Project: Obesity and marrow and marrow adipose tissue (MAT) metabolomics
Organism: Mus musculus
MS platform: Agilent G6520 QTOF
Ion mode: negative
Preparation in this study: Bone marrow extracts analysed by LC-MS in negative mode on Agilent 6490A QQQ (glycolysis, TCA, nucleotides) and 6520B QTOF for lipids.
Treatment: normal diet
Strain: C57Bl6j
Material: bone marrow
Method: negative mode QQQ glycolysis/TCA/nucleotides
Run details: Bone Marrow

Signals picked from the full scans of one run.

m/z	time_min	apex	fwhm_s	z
341.307	1.96	2.8e3	11	1
277.217	1.96	2.7e3	13	-
588.479	1.96	2.1e3	14	1
392.263	1.96	2.0e3	13	-
298.276	1.96	1.7e3	12	-
343.323	1.96	1.7e3	13	-
724.535	1.96	1.7e3	12	-
461.356	1.96	1.5e3	13	-
728.545	1.96	1.5e3	16	-
677.507	1.96	1.5e3	14	-
267.238	1.96	1.3e3	11	-
331.265	1.96	1.3e3	11	-
269.249	1.96	1.3e3	15	-
544.453	1.96	1.3e3	12	-
679.521	1.96	1.3e3	11	-
419.237	1.96	1.2e3	11	-
384.313	1.96	1.2e3	14	-
219.175	1.96	1.1e3	12	-
329.250	1.98	2.4e3	12	1
205.161	1.98	2.1e3	13	-
542.349	1.98	1.8e3	9	-
355.171	1.98	1.8e3	12	-
659.505	1.98	1.4e3	16	1
626.347	1.98	1.3e3	16	-
477.266	1.98	1.1e3	15	-
315.291	1.99	2.4e3	12	-
435.252	1.99	2.2e3	14	-
365.247	1.99	2.0e3	16	-
480.313	1.99	1.9e3	13	-
764.542	1.99	1.6e3	8	-
709.519	1.99	1.3e3	8	-
603.337	1.99	1.1e3	8	-
672.489	1.99	1.1e3	8	-
642.491	2.01	2.1e3	14	-
523.287	2.01	1.2e3	11	-
515.321	2.01	1.2e3	7	-
513.277	2.01	1.2e3	8	-
582.374	2.03	2.6e3	35	-
579.343	2.03	2.1e3	17	-
551.324	2.03	1.6e3	27	-
411.196	2.03	1.2e3	7	-
155.072	2.04	3.2e3	15	-
301.107	2.04	1.9e3	14	-
301.166	2.04	1.9e3	8	-
357.191	2.04	1.6e3	13	-
297.049	2.04	1.4e3	12	-
395.252	2.04	1.4e3	8	-
269.141	2.04	1.3e3	14	-
371.069	2.04	1.3e3	13	-
377.089	2.04	1.2e3	21	-
544.449	2.04	1.2e3	12	-
473.244	2.04	1.2e3	9	-
511.260	2.04	1.1e3	18	-
475.270	2.04	1.1e3	10	-
253.095	2.06	4.2e3	16	-
125.037	2.06	3.6e3	10	-
570.469	2.06	3.3e3	16	-
113.061	2.06	2.8e3	16	-
108.997	2.06	2.7e3	15	-
134.049	2.06	2.2e3	11	-
313.096	2.06	2.1e3	7	-
242.086	2.06	1.8e3	15	-
317.164	2.06	1.6e3	13	-
299.149	2.06	1.4e3	16	-
333.164	2.06	1.2e3	11	-
170.029	2.06	1.2e3	6	-
185.084	2.06	1.2e3	19	-
123.013	2.06	1.1e3	11	-
528.300	2.06	1.1e3	16	-
447.231	2.06	1.1e3	7	-
356.105	2.08	1.5e3	6	-
586.344	2.08	1.5e3	14	-
583.363	2.08	1.4e3	10	1
603.326	2.08	1.2e3	11	-
331.166	2.08	1.2e3	6	-
544.335	2.08	1.2e3	19	-
566.379	2.08	1.2e3	11	-
581.336	2.08	1.1e3	6	-
531.316	2.09	3.0e3	14	-
580.353	2.09	2.9e3	17	-
542.342	2.09	1.7e3	4	-
578.338	2.11	4.2e3	19	-
602.331	2.11	2.7e3	15	-
552.326	2.11	1.1e3	19	-
585.342	2.14	2.9e3	25	1
423.167	2.14	2.3e3	17	-
457.216	2.14	1.3e3	13	-
481.226	2.14	1.2e3	15	-
119.036	2.14	1.1e3	31	-
451.226	2.14	1.1e3	9	-
313.101	2.16	3.4e3	4	-
409.172	2.16	1.9e3	10	1
455.212	2.16	1.8e3	16	-
513.256	2.16	1.5e3	6	-
527.258	2.16	1.5e3	15	-
260.073	2.16	1.3e3	18	-
397.174	2.18	1.7e3	17	-
341.142	2.18	1.5e3	10	-
304.067	2.18	1.4e3	13	-
453.221	2.18	1.3e3	20	-
258.067	2.19	4.7e3	12	-
134.895	2.19	2.6e3	14	-
469.221	2.19	2.2e3	25	1
483.222	2.19	1.6e3	11	-
425.187	2.19	1.3e3	13	1
443.199	2.19	1.1e3	10	-
399.180	2.21	1.7e3	14	-
473.222	2.21	1.4e3	12	-
543.262	2.21	1.4e3	11	-
541.259	2.21	1.3e3	15	-
429.192	2.23	1.7e3	13	-
293.063	2.23	1.4e3	6	-
467.209	2.23	1.4e3	8	-
441.194	2.23	1.3e3	8	-
499.233	2.23	1.1e3	13	1
302.068	2.24	4.3e3	13	1
275.056	2.24	2.7e3	11	-
245.048	2.24	2.4e3	12	-
355.148	2.24	1.9e3	10	-
383.151	2.24	1.6e3	7	-
529.264	2.24	1.4e3	4	-
425.183	2.24	1.4e3	10	-
453.214	2.24	1.2e3	7	-
215.034	2.26	3.7e3	11	-
231.047	2.26	2.6e3	13	-
244.067	2.26	2.4e3	12	-
427.187	2.26	2.4e3	18	-
411.181	2.26	2.3e3	20	-
265.044	2.26	2.1e3	14	-
247.042	2.26	2.0e3	9	-
217.040	2.26	1.9e3	15	-
124.008	2.26	1.8e3	8	-
383.156	2.26	1.5e3	11	-
525.267	2.26	1.3e3	5	-
371.152	2.26	1.3e3	13	-
272.055	2.26	1.2e3	10	-
116.929	2.28	2.9e3	10	-
621.323	2.28	2.8e3	12	1
485.221	2.28	1.7e3	11	-
443.191	2.28	1.1e3	9	-
112.024	2.29	2.4e3	10	-
353.140	2.29	2.2e3	11	-
415.189	2.29	1.6e3	10	-
233.156	2.31	4.5e3	5	-
523.284	2.31	2.4e3	14	1
507.287	2.31	1.6e3	18	-
623.330	2.31	1.3e3	16	-
297.116	2.31	1.1e3	7	-
687.546	2.32	3.5e3	4	-
544.345	2.32	3.1e3	5	-
518.323	2.32	2.4e3	6	-
487.301	2.32	2.2e3	8	-
528.294	2.32	2.0e3	6	-
173.009	2.32	1.1e3	14	-
542.342	2.34	3.8e3	7	-
288.942	2.34	2.5e3	5	-
830.577	2.34	2.3e3	10	-
552.328	2.34	1.3e3	10	-
672.499	2.36	4.7e3	6	1
696.501	2.36	3.6e3	5	-
755.554	2.36	3.1e3	8	-
121.041	2.36	2.9e3	6	-
708.500	2.36	2.7e3	5	-
566.383	2.36	2.5e3	5	-
626.350	2.36	2.0e3	4	-
581.354	2.36	1.6e3	5	-
684.495	2.36	1.3e3	4	-
547.335	2.36	1.2e3	4	-
808.545	2.37	4.4e3	4	-
835.527	2.37	3.6e3	5	-
756.549	2.37	3.4e3	8	-
828.592	2.37	3.3e3	5	-
758.535	2.37	3.0e3	5	1
697.498	2.37	2.9e3	6	-
674.513	2.37	2.7e3	5	1
855.527	2.37	2.5e3	4	-
832.558	2.37	2.2e3	4	-
686.500	2.37	2.2e3	6	-
711.497	2.37	2.1e3	4	-
852.584	2.37	1.9e3	4	-
829.575	2.37	1.8e3	8	-
827.566	2.37	1.8e3	8	-
733.506	2.37	1.6e3	12	-
568.383	2.37	1.6e3	4	-
685.500	2.37	1.5e3	6	-
694.485	2.37	1.5e3	5	-
498.934	2.37	1.5e3	4	-
719.515	2.37	1.4e3	6	-
690.512	2.37	1.3e3	5	-
433.241	2.37	1.1e3	4	-
296.084	2.39	2.2e3	7	-
881.506	2.39	1.9e3	4	1
883.517	2.39	1.5e3	4	1
659.513	2.39	1.2e3	8	-
642.489	2.39	1.1e3	5	-
435.259	2.39	1.1e3	6	-
134.048	2.41	4.3e3	15	-
356.105	2.41	2.8e3	6	-
632.497	2.41	2.4e3	5	-
301.106	2.42	2.3e3	8	-
227.069	2.42	1.2e3	18	-
645.561	2.42	1.1e3	7	-
590.450	2.46	4.6e3	8	1
492.345	2.46	1.9e3	12	1
560.436	2.46	1.3e3	7	-
596.476	2.46	1.2e3	7	-
365.238	2.47	3.3e3	6	1
479.187	2.47	3.0e3	7	-
481.186	2.47	1.6e3	5	-
227.074	2.47	1.2e3	10	-
263.049	2.47	1.1e3	11	-
395.254	2.49	4.2e3	7	1
557.339	2.49	3.6e3	6	-
474.358	2.49	2.0e3	8	1
302.070	2.49	2.0e3	12	-
601.368	2.49	1.8e3	7	-
471.287	2.49	1.6e3	4	-
472.348	2.51	3.2e3	7	-
719.492	2.51	2.6e3	7	-
245.064	2.51	1.2e3	8	-
485.287	2.52	3.7e3	7	1
488.315	2.52	2.7e3	11	-
411.244	2.52	2.2e3	4	-
506.327	2.52	1.4e3	10	1
522.271	2.52	1.3e3	10	-
423.417	2.52	1.1e3	6	-
367.225	2.54	4.8e3	8	-
537.253	2.54	4.4e3	7	-
504.310	2.54	3.2e3	8	1
538.263	2.54	2.9e3	8	1
446.333	2.54	1.4e3	6	-
455.277	2.54	1.3e3	7	-
172.959	2.54	1.2e3	25	-
582.243	2.56	1.6e3	6	-
363.223	2.56	1.4e3	5	-
349.207	2.57	2.5e3	6	-
302.068	2.57	2.4e3	23	-
558.242	2.57	2.2e3	8	-
395.389	2.57	2.2e3	7	1
408.181	2.57	1.2e3	7	-
409.374	2.59	3.0e3	8	-
393.375	2.59	2.8e3	6	1
368.149	2.59	2.2e3	9	-
439.373	2.59	2.0e3	12	-
474.267	2.59	2.0e3	6	-
384.146	2.59	1.9e3	9	-
536.254	2.59	1.7e3	9	-
193.072	2.61	4.5e3	25	1
391.357	2.61	3.2e3	7	-
510.233	2.61	2.9e3	7	1
397.334	2.61	2.8e3	8	-
540.273	2.61	1.5e3	10	-
495.125	2.61	1.3e3	9	-
641.468	2.61	1.2e3	9	-
353.343	2.62	4.7e3	7	-
250.147	2.62	3.6e3	7	-
736.522	2.62	2.0e3	6	1
335.192	2.62	1.2e3	6	-
253.094	2.64	4.8e3	24	-
387.327	2.64	3.7e3	8	-
434.242	2.64	3.1e3	7	-
383.144	2.64	2.9e3	6	-
407.299	2.64	2.1e3	6	-
414.272	2.64	1.2e3	5	-
389.257	2.66	3.5e3	9	-
385.313	2.66	3.3e3	8	-
59.015	2.66	3.0e3	26	-
369.132	2.66	2.6e3	8	1
200.057	2.66	2.4e3	22	-
410.239	2.66	2.2e3	6	-
527.389	2.66	1.2e3	7	-
183.014	2.66	1.1e3	12	-
532.270	2.66	1.1e3	11	-
110.032	2.67	2.6e3	29	-
423.384	2.67	1.9e3	8	-
351.327	2.67	1.8e3	7	-
361.311	2.69	4.6e3	9	-
499.367	2.69	3.6e3	7	-
410.243	2.69	1.9e3	9	-
913.580	2.69	1.7e3	12	1
911.567	2.71	3.9e3	10	1
907.537	2.72	1.9e3	9	1
371.286	2.72	1.5e3	10	-
485.339	2.72	1.2e3	10	-
381.339	2.74	2.0e3	11	-
867.541	2.74	1.8e3	12	1
905.521	2.74	1.1e3	10	1
843.542	2.76	4.7e3	12	1
881.523	2.76	4.6e3	12	1
368.265	2.76	3.6e3	8	-
360.229	2.76	2.5e3	5	-
846.559	2.76	1.8e3	13	-
391.248	2.76	1.8e3	7	-
152.044	2.76	1.1e3	16	-
324.186	2.77	1.6e3	9	-
847.566	2.79	2.2e3	12	1
342.248	2.81	3.5e3	9	-
477.345	2.81	2.1e3	7	-
354.302	2.81	1.2e3	6	-
367.238	2.82	4.2e3	12	-
400.345	2.82	4.2e3	10	1
845.557	2.82	3.6e3	12	-
819.539	2.82	2.1e3	14	1
855.509	2.82	2.0e3	12	1
191.183	2.82	1.2e3	6	-
316.122	2.82	1.2e3	10	-
382.243	2.82	1.1e3	9	-
374.150	2.82	1.1e3	4	-
309.159	2.84	4.8e3	6	-
315.140	2.84	1.9e3	11	-
571.312	2.84	1.7e3	7	-
171.103	2.84	1.6e3	13	-
128.069	2.84	1.2e3	13	-
352.284	2.86	2.3e3	6	-
475.332	2.86	2.0e3	4	-
831.506	2.86	1.9e3	10	1
526.342	2.86	1.5e3	7	-
398.330	2.87	4.7e3	11	-
525.324	2.87	2.8e3	6	-
807.506	2.87	1.8e3	11	1
547.307	2.87	1.6e3	11	-
200.054	2.87	1.4e3	11	-
200.020	2.87	1.3e3	5	-
493.321	2.87	1.2e3	7	-
463.328	2.87	1.1e3	11	-
171.106	2.89	2.1e3	9	-
821.551	2.89	1.2e3	13	-
187.099	2.89	1.1e3	7	-
295.143	2.91	3.3e3	8	-
291.229	2.91	2.4e3	5	-
537.323	2.91	1.9e3	13	-
294.251	2.91	1.7e3	9	-
259.245	2.91	1.6e3	9	-
361.232	2.91	1.5e3	8	-
728.559	2.91	1.3e3	17	-
229.049	2.91	1.2e3	19	-
373.287	2.92	2.8e3	8	-
524.324	2.92	2.4e3	8	-
449.314	2.92	2.3e3	11	-
522.320	2.92	2.1e3	9	-
605.411	2.92	1.6e3	10	-
515.303	2.92	1.3e3	5	-
535.305	2.94	4.1e3	7	1
722.516	2.94	3.2e3	21	1
523.308	2.94	2.7e3	10	-
312.261	2.94	2.2e3	7	-
313.232	2.94	1.9e3	7	-
698.515	2.94	1.8e3	23	1
397.321	2.94	1.4e3	11	-
738.515	2.94	1.1e3	28	-
371.264	2.95	3.1e3	14	-
396.314	2.95	2.7e3	11	-
435.301	2.95	2.3e3	9	-
427.325	2.95	2.2e3	10	-
353.213	2.95	2.0e3	9	-
726.547	2.95	2.0e3	20	-
585.353	2.95	1.6e3	5	-
419.304	2.95	1.5e3	12	-
459.295	2.95	1.5e3	11	-
767.546	2.95	1.5e3	14	1
461.312	2.95	1.4e3	11	-
145.051	2.95	1.4e3	11	-
374.268	2.95	1.1e3	15	-
436.291	2.95	1.1e3	17	-
498.346	2.97	3.1e3	13	-
751.551	2.97	1.7e3	20	-
700.529	2.97	1.6e3	21	-
764.526	2.97	1.3e3	21	-
533.455	2.97	1.2e3	6	-
613.241	2.97	1.1e3	8	-
265.218	2.99	4.6e3	12	-
370.298	2.99	2.3e3	10	-
624.435	2.99	2.0e3	11	-
790.540	2.99	1.4e3	15	1
465.308	2.99	1.2e3	24	-
134.049	3.00	3.1e3	27	-
567.250	3.00	1.9e3	9	-
629.271	3.00	1.5e3	7	-
467.303	3.00	1.2e3	9	-
401.204	3.00	1.1e3	5	-
365.343	3.00	1.1e3	15	-
529.263	3.02	4.6e3	11	-
207.140	3.02	4.6e3	12	-
349.209	3.02	3.0e3	8	-
325.268	3.02	2.6e3	14	-
287.224	3.02	2.0e3	14	-
387.228	3.02	1.6e3	7	-
530.278	3.02	1.4e3	8	-
565.239	3.02	1.1e3	11	-
119.035	3.04	1.3e3	33	-
482.308	3.04	1.2e3	4	-
409.290	3.04	1.1e3	5	-
239.128	3.05	2.9e3	13	-
247.171	3.05	2.6e3	11	-
505.263	3.05	1.8e3	13	-
276.206	3.05	1.7e3	6	-
237.186	3.07	1.8e3	12	-
449.155	3.09	2.9e3	14	1
110.036	3.09	1.8e3	17	-
575.304	3.09	1.3e3	14	-
